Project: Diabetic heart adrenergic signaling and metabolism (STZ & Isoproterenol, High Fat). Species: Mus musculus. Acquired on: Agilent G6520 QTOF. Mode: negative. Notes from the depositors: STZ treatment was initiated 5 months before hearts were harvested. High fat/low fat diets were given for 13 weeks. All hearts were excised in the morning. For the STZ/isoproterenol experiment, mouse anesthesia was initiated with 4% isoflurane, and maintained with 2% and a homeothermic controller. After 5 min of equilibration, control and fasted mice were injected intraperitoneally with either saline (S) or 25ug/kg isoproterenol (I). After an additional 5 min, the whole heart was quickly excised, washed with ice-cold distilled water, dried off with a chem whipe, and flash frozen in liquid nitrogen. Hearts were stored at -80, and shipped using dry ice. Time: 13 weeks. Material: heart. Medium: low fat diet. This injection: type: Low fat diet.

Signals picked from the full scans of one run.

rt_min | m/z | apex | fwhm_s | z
33.97 | 725.487 | 4.0e3 | 81 | -
33.97 | 289.044 | 1.1e3 | 38 | -
33.99 | 726.502 | 3.5e3 | 87 | -
33.99 | 247.035 | 1.0e3 | 11 | -
34.00 | 754.513 | 1.2e3 | 72 | -
34.02 | 849.549 | 1.1e3 | 24 | -
34.07 | 824.529 | 1.0e3 | 24 | -
34.09 | 592.342 | 1.0e3 | 52 | -
34.09 | 256.221 | 1.0e3 | 11 | -
34.09 | 465.109 | 9.9e2 | 24 | -
34.10 | 758.494 | 1.0e3 | 30 | -
34.12 | 658.546 | 9.0e2 | 60 | -
34.15 | 762.494 | 1.0e3 | 45 | -
34.15 | 795.524 | 9.7e2 | 13 | -
34.19 | 700.501 | 1.4e3 | 5 | -
34.19 | 842.520 | 1.1e3 | 13 | -
34.19 | 592.843 | 1.0e3 | 34 | 2
34.20 | 908.571 | 1.1e3 | 56 | -
34.20 | 802.555 | 8.1e2 | 59 | -
34.24 | 804.553 | 1.3e3 | 62 | -
34.25 | 727.508 | 1.3e3 | 94 | -
34.27 | 895.585 | 1.1e3 | 6 | -
34.32 | 753.501 | 8.2e2 | 48 | -
34.34 | 839.522 | 8.6e2 | 12 | -
34.35 | 670.559 | 1.8e3 | 47 | -
34.37 | 834.528 | 1.0e3 | 34 | -
34.37 | 746.492 | 8.8e2 | 8 | -
34.37 | 762.492 | 8.6e2 | 7 | -
34.42 | 779.535 | 9.6e2 | 50 | -
34.42 | 781.530 | 9.2e2 | 16 | -
34.42 | 849.534 | 9.0e2 | 10 | -
34.42 | 671.558 | 8.6e2 | 47 | -
34.44 | 232.909 | 8.7e2 | 23 | -
34.49 | 465.106 | 1.1e3 | 20 | -
34.49 | 781.518 | 8.8e2 | 24 | -
34.49 | 807.550 | 8.5e2 | 17 | -
34.49 | 672.558 | 8.1e2 | 24 | -
34.54 | 882.548 | 9.9e2 | 65 | 1
34.54 | 391.269 | 8.8e2 | 36 | -
34.54 | 208.061 | 8.7e2 | 16 | -
34.54 | 592.842 | 8.4e2 | 28 | -
34.55 | 683.558 | 1.2e3 | 44 | -
34.55 | 762.498 | 8.1e2 | 15 | -
34.62 | 280.225 | 1.2e3 | 12 | -
34.65 | 849.535 | 8.5e2 | 8 | -
34.67 | 834.553 | 1.5e3 | 12 | -
34.70 | 874.548 | 9.2e2 | 7 | -
34.72 | 866.548 | 1.3e3 | 54 | -
34.72 | 253.202 | 8.7e2 | 17 | -
34.73 | 422.211 | 8.7e2 | 51 | -
34.73 | 814.524 | 8.5e2 | 7 | -
34.75 | 685.566 | 8.5e2 | 17 | -
34.85 | 700.529 | 1.0e3 | 8 | -
34.85 | 636.185 | 9.4e2 | 74 | -
